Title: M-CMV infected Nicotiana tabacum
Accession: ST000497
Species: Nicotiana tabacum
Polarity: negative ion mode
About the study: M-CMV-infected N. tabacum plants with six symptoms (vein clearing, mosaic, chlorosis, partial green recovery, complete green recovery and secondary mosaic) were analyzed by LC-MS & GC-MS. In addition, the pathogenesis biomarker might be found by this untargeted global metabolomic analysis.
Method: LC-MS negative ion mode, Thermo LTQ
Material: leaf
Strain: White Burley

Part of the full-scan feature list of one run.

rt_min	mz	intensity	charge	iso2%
2.88	229.2	1.0e3	-	-
2.89	714.4	9.9e2	-	-
2.89	836.2	9.4e2	-	-
2.89	334.1	9.0e2	-	-
2.89	386.3	2.0e3	-	-
2.89	405.3	1.9e3	1	-
2.89	409.2	1.5e3	-	-
2.89	205.1	1.0e3	-	-
2.89	486.7	8.4e2	-	-
2.90	431.0	3.1e3	1	-
2.90	450.2	2.4e3	1	22
2.90	333.2	2.3e3	-	-
2.90	430.2	1.6e3	-	-
2.90	299.3	1.3e3	-	-
2.90	425.3	1.3e3	-	-
2.90	192.2	7.0e2	-	-
2.90	367.2	6.6e2	-	-
2.91	342.8	3.0e3	-	-
2.91	708.3	1.9e3	1	-
2.91	724.5	9.8e2	-	-
2.91	436.3	8.7e2	-	-
2.91	449.5	8.6e2	-	-
2.91	427.3	6.9e2	-	-
2.91	404.2	6.6e2	-	-
2.92	379.2	5.0e3	1	13
2.92	586.1	3.8e3	1	-
2.92	493.2	2.5e3	1	-
2.92	305.2	2.4e3	-	-
2.92	588.1	1.7e3	-	-
2.92	495.1	1.5e3	-	-
2.92	647.2	1.4e3	1	-
2.92	510.3	1.3e3	-	-
2.92	316.0	1.0e3	-	-
2.92	563.3	9.9e2	1	-
2.92	953.3	9.7e2	-	-
2.92	497.1	8.3e2	-	-
2.92	377.4	8.2e2	-	-
2.92	630.3	8.0e2	-	-
2.92	296.2	7.0e2	-	-
2.92	300.3	6.9e2	-	-
2.93	578.2	3.0e3	-	-
2.93	373.2	2.8e3	-	-
2.93	363.1	1.9e3	1	-
2.93	716.4	1.9e3	-	-
2.93	580.3	1.8e3	-	-
2.93	721.3	1.3e3	1	-
2.93	384.2	1.3e3	-	-
2.93	415.3	1.0e3	-	-
2.93	216.2	1.0e3	-	-
2.93	861.0	9.8e2	-	-
2.93	569.2	7.8e2	-	-
2.93	628.2	6.1e2	-	-
2.93	236.1	4.5e3	-	-
2.93	245.9	4.4e3	-	-
2.93	261.1	4.2e3	-	-
2.93	439.2	3.5e3	1	-
2.93	624.2	2.0e3	-	-
2.93	640.1	1.9e3	1	-
2.93	247.1	1.6e3	-	-
2.93	536.2	1.5e3	-	-
2.93	447.3	1.5e3	-	-
2.93	840.3	1.5e3	-	-
2.93	378.1	1.5e3	-	-
2.93	457.0	1.3e3	-	-
2.93	545.4	1.2e3	-	-
2.93	329.2	1.1e3	-	-
2.93	238.1	1.1e3	-	-
2.93	570.2	1.0e3	1	-
2.93	446.4	8.4e2	-	-
2.93	844.7	8.0e2	-	-
2.93	566.3	7.6e2	-	-
2.93	358.2	6.3e2	-	-
2.94	622.2	4.7e3	1	-
2.94	464.2	4.5e3	-	-
2.94	284.2	4.4e3	1	17
2.94	638.3	3.0e3	1	-
2.94	857.1	3.0e3	-	-
2.94	385.2	2.9e3	-	-
2.94	841.1	2.0e3	-	-
2.94	347.3	1.8e3	-	-
2.94	491.3	1.8e3	-	-
2.94	94.1	1.7e3	-	-
2.94	319.4	1.3e3	-	-
2.94	642.1	1.3e3	1	-
2.94	843.2	1.2e3	-	-
2.94	854.5	1.1e3	-	-
2.94	542.3	1.1e3	-	-
2.94	453.1	1.0e3	-	-
2.94	691.4	1.0e3	-	-
2.94	383.2	9.4e2	-	-
2.94	839.2	9.2e2	-	-
2.94	644.1	8.3e2	-	-
2.94	362.2	8.3e2	-	-
2.94	359.4	7.9e2	-	-
2.94	543.3	7.4e2	-	-
2.94	408.3	6.6e2	-	-
2.94	850.2	6.1e2	-	-
2.94	959.1	6.0e2	-	-
2.95	521.3	1.4e3	-	-
2.95	748.2	1.2e3	1	-
2.95	533.2	1.1e3	-	-
2.95	520.6	9.1e2	-	-
2.95	373.6	8.6e2	-	-
2.95	733.3	7.2e2	-	-
2.95	323.3	6.8e2	-	-
2.95	361.2	6.2e2	-	-
2.96	467.3	1.6e3	-	-
2.96	565.2	1.4e3	-	-
2.96	281.3	1.3e3	-	-
2.96	549.4	9.1e2	-	-
2.96	859.1	7.2e2	-	-
2.96	922.6	6.2e2	-	-
2.96	307.2	6.0e2	-	-
2.96	350.8	2.8e3	-	-
2.96	724.4	1.4e3	1	-
2.96	160.2	9.9e2	-	-
2.96	489.2	6.1e2	-	-
2.97	551.3	3.2e3	1	-
2.97	593.3	2.8e3	1	-
2.97	414.4	1.5e3	-	-
2.97	614.2	1.4e3	-	-
2.97	375.3	1.3e3	-	-
2.97	647.3	1.2e3	-	-
2.97	837.5	8.2e2	-	-
2.97	695.1	7.9e2	1	-
2.98	680.3	7.6e2	-	-
2.98	730.4	6.1e2	-	-
2.99	499.2	2.9e3	1	14
2.99	519.2	2.3e3	-	-
2.99	793.3	1.2e3	-	-
2.99	490.3	1.0e3	-	-
2.99	463.3	1.0e3	-	-
2.99	746.3	7.0e2	-	-
2.99	719.2	6.7e2	-	-
3.00	146.0	5.0e3	-	-
3.00	250.9	1.4e3	-	-
3.00	907.4	1.1e3	1	-
3.00	367.2	8.2e2	-	-
3.00	893.4	8.0e2	1	-
3.00	426.4	6.5e2	-	-
3.00	366.2	1.9e3	-	-
3.00	273.0	1.2e3	-	-
3.00	752.3	1.1e3	1	-
3.01	887.3	1.7e3	1	16
3.01	513.3	1.6e3	1	-
3.01	411.3	1.3e3	-	-
3.01	618.9	6.4e2	-	-
3.02	86.2	9.2e2	-	-
3.03	227.1	3.6e3	-	-
3.03	111.1	2.1e3	-	-
3.03	341.2	8.3e2	-	-
3.03	585.2	6.2e2	-	-
3.04	188.9	4.4e3	-	-
3.04	621.1	3.5e3	1	-
3.04	191.0	2.8e3	-	-
3.04	871.4	1.6e3	-	-
3.04	190.3	1.1e3	-	-
3.04	206.3	1.1e3	-	-
3.04	413.2	9.9e2	-	-
3.04	192.2	9.8e2	-	-
3.04	645.1	9.7e2	-	-
3.04	697.3	9.3e2	-	-
3.04	370.2	9.1e2	-	-
3.04	492.4	9.0e2	1	-
3.04	371.2	7.5e2	-	-
3.04	504.2	6.8e2	-	-
3.05	241.2	1.1e3	-	-
3.05	821.1	1.0e3	-	-
3.05	374.8	9.3e2	-	-
3.05	272.6	7.4e2	-	-
3.05	397.1	7.0e2	-	-
3.05	254.5	1.9e3	-	-
3.05	220.4	1.6e3	-	-
3.05	851.2	1.1e3	-	-
3.05	400.4	6.2e2	-	-
3.06	357.2	2.4e3	1	-
3.06	324.7	1.4e3	-	-
3.06	836.5	1.3e3	-	-
3.06	420.2	8.5e2	-	-
3.06	467.3	7.9e2	-	-
3.07	684.3	4.3e3	-	-
3.07	315.1	1.6e3	-	-
3.07	670.4	9.3e2	1	-
3.07	325.2	7.0e2	-	-
3.07	372.4	6.1e2	-	-
3.08	350.2	4.4e3	-	-
3.08	708.4	2.4e3	1	21
3.08	429.2	2.0e3	-	-
3.08	647.4	1.2e3	1	-
3.08	263.2	8.3e2	-	-
3.08	608.7	6.6e2	-	-
3.08	748.4	6.3e2	-	-
3.09	421.3	4.3e3	1	-
3.09	423.3	2.1e3	-	-
3.09	667.3	1.7e3	1	20
3.09	725.4	1.3e3	-	-
3.09	407.2	1.1e3	-	-
3.09	749.1	1.1e3	-	-
3.09	825.4	8.4e2	1	-
3.09	740.2	8.1e2	-	-
3.09	646.6	6.7e2	-	-
3.10	445.2	4.5e3	1	-
3.10	730.2	1.5e3	1	-
3.10	431.3	1.0e3	-	-
3.10	341.3	9.9e2	-	-
3.10	505.3	8.9e2	-	-
3.10	549.3	6.9e2	-	-
3.10	318.9	1.5e3	-	-
3.11	645.1	1.8e3	-	-
3.11	824.7	1.0e3	-	-
3.11	264.5	8.8e2	-	-
3.11	611.0	8.3e2	-	-
3.12	481.2	2.2e3	1	20
3.12	317.3	1.6e3	-	-
3.12	405.3	1.3e3	-	-
3.12	96.2	1.2e3	-	-
3.12	457.2	1.0e3	-	-
3.12	479.3	7.4e2	-	-
3.12	667.0	7.3e2	-	-
3.12	556.3	6.8e2	-	-
3.13	557.3	8.9e2	1	-
3.13	496.8	8.2e2	-	-
3.14	450.1	4.8e3	1	12
3.14	423.3	3.6e3	-	-
3.14	214.2	3.0e3	-	-
3.14	206.9	3.0e3	-	-
3.14	449.1	2.5e3	-	-
3.14	452.9	2.4e3	-	-
3.14	853.3	2.2e3	1	-
3.14	425.3	2.0e3	-	-
3.14	409.4	2.0e3	1	-
3.14	426.5	9.3e2	-	-
3.14	459.2	8.5e2	-	-
3.14	525.5	7.7e2	-	-
3.14	500.4	7.0e2	-	-
3.15	430.2	3.8e3	-	-
3.15	361.4	2.1e3	-	-
3.15	428.7	1.6e3	-	-
3.15	471.0	1.3e3	-	-
3.15	553.0	1.3e3	-	-
3.15	365.4	1.1e3	-	-
3.15	999.6	1.1e3	-	-
3.15	486.4	9.5e2	-	-
3.15	366.3	7.8e2	-	-
3.15	555.1	7.1e2	-	-
3.15	523.3	7.0e2	-	-
3.15	275.2	7.7e2	-	-
3.15	447.5	6.9e2	-	-
3.16	632.0	3.8e3	1	-
3.16	480.3	1.3e3	-	-
3.16	359.3	1.0e3	-	-
3.16	836.8	9.3e2	-	-
3.16	355.3	8.6e2	-	-
3.16	335.3	8.5e2	-	-
3.16	852.4	6.9e2	-	-
3.16	300.2	6.1e2	-	-
3.17	684.3	3.7e3	1	30
3.17	673.3	3.6e3	1	25
3.17	329.1	2.1e3	1	-
3.17	939.4	1.8e3	1	-
3.17	772.0	1.6e3	-	-
3.17	572.3	1.5e3	-	-
3.17	755.1	1.5e3	-	-
3.17	289.1	1.1e3	-	-
3.17	435.3	1.0e3	-	-
3.17	316.1	1.0e3	-	-
3.17	708.1	9.6e2	-	-
3.17	525.1	7.7e2	-	-
3.17	710.1	6.9e2	-	-
3.17	474.3	6.8e2	-	-
3.17	751.2	6.4e2	-	-
3.17	642.0	6.2e2	-	-
3.17	491.4	6.2e2	-	-
3.17	618.0	6.1e2	-	-
3.17	586.3	6.1e2	-	-
3.18	325.9	4.8e3	-	-
3.18	328.1	4.5e3	-	-
3.18	507.2	3.7e3	1	-
3.18	511.1	3.5e3	-	-
3.18	768.1	2.9e3	-	-
3.18	998.7	2.9e3	-	-
3.18	287.8	2.6e3	-	-
3.18	752.1	2.4e3	-	-
3.18	280.0	2.3e3	-	-
3.18	770.2	2.3e3	1	-
3.18	278.0	2.2e3	-	-
3.18	289.9	2.2e3	-	-
3.18	754.1	1.9e3	-	-
3.18	305.1	1.9e3	-	-
3.18	327.0	1.8e3	-	-
3.18	111.1	1.8e3	-	-
3.18	429.2	1.7e3	-	-
3.18	766.0	1.7e3	1	-
3.18	510.1	1.7e3	-	-
3.18	307.1	1.5e3	-	-
3.18	628.1	1.5e3	-	-
3.18	774.0	1.3e3	-	-
3.18	424.3	1.2e3	-	-
3.18	543.1	1.2e3	-	-
3.18	756.1	1.2e3	-	-
3.18	515.2	9.5e2	-	-
3.18	314.2	9.1e2	-	-
3.18	469.2	8.0e2	-	-
3.18	473.3	7.6e2	-	-
3.18	342.1	7.0e2	-	-
3.18	306.2	6.6e2	-	-
3.18	226.1	4.0e3	-	-
3.18	327.3	2.1e3	-	-
3.18	626.3	1.4e3	-	-
3.18	527.0	1.3e3	1	-
3.18	627.1	1.1e3	-	-
3.18	477.3	9.0e2	-	-
3.18	806.5	8.2e2	-	-
3.18	529.2	6.4e2	1	-
3.19	837.4	3.5e3	1	-
3.19	725.4	2.9e3	1	-
3.19	350.2	2.2e3	1	-
3.19	228.2	1.7e3	-	-
3.19	656.0	1.5e3	-	-
3.19	422.3	6.4e2	-	-
3.20	465.2	3.0e3	-	-
3.20	449.3	1.2e3	-	-
3.20	311.3	1.0e3	-	-
3.20	317.1	6.8e2	-	-
3.20	459.2	6.4e2	-	-
3.21	525.9	1.6e3	-	-
3.21	556.3	1.6e3	-	-
3.21	456.4	1.2e3	-	-
3.21	523.0	8.2e2	-	-
3.21	321.3	6.8e2	-	-
3.22	229.2	3.5e3	1	-
3.22	501.1	2.5e3	1	-
3.22	467.3	1.6e3	1	-
3.22	275.2	1.0e3	-	-
3.22	475.3	1.0e3	-	-
3.22	416.4	8.9e2	-	-
3.22	272.3	6.6e2	-	-
3.23	399.0	2.0e3	-	-
3.23	333.1	1.3e3	-	-
3.23	780.1	1.0e3	-	-
3.23	423.2	8.6e2	-	-
3.24	348.9	3.9e3	-	-
3.24	720.4	2.5e3	1	25
3.24	983.4	1.7e3	1	-
3.24	736.4	1.1e3	1	-
3.24	758.3	8.5e2	1	-
3.24	742.4	7.5e2	-	-
3.24	760.6	7.1e2	-	-
3.24	573.1	5.0e3	1	12
3.24	657.4	3.9e3	1	-
3.24	557.2	3.3e3	1	14
3.24	314.5	1.3e3	-	-
3.24	596.4	1.0e3	-	-
3.24	580.4	8.5e2	-	-
3.24	349.4	8.3e2	-	-
3.24	980.9	8.3e2	1	-
3.24	693.5	7.8e2	1	-
3.25	815.3	1.5e3	1	22
3.25	597.4	1.5e3	-	-
3.25	595.2	8.7e2	-	-
3.25	86.1	7.8e2	-	-
3.26	731.2	3.9e3	1	13
3.26	451.4	2.2e3	-	-
3.26	456.7	1.5e3	-	-
3.26	584.9	1.3e3	-	-
3.26	872.4	1.2e3	-	-
3.26	819.3	1.2e3	-	-
3.26	579.3	8.6e2	-	-
3.27	373.3	1.1e3	-	-
3.27	601.3	6.3e2	-	-
3.28	670.2	2.0e3	1	-
3.28	250.3	1.4e3	-	-
3.28	821.4	1.1e3	-	-
3.28	403.1	9.9e2	-	-
3.28	342.2	8.2e2	-	-
3.28	427.2	8.0e2	-	-
3.28	855.4	6.2e2	1	-
3.28	907.2	3.9e3	1	21
3.28	730.4	2.4e3	-	-
3.28	442.3	6.8e2	-	-
3.29	577.4	1.3e3	-	-
3.29	525.5	8.1e2	-	-
3.29	456.3	7.8e2	-	-
3.29	453.3	6.2e2	-	-
3.30	871.4	2.1e3	-	-
3.30	383.1	1.9e3	1	-
3.30	425.3	1.3e3	1	-
3.30	339.2	7.1e2	-	-
3.30	503.3	6.9e2	-	-
3.30	526.4	6.4e2	-	-
3.30	643.2	6.2e2	-	-
3.30	565.3	6.1e2	-	-
3.31	518.9	3.3e3	-	-
3.31	429.3	1.9e3	-	-
3.31	371.3	1.8e3	1	-
3.31	317.2	1.6e3	-	-
3.31	538.1	9.1e2	-	-
3.31	493.1	7.5e2	-	-
3.31	420.3	7.4e2	-	-
3.31	873.4	7.1e2	-	-
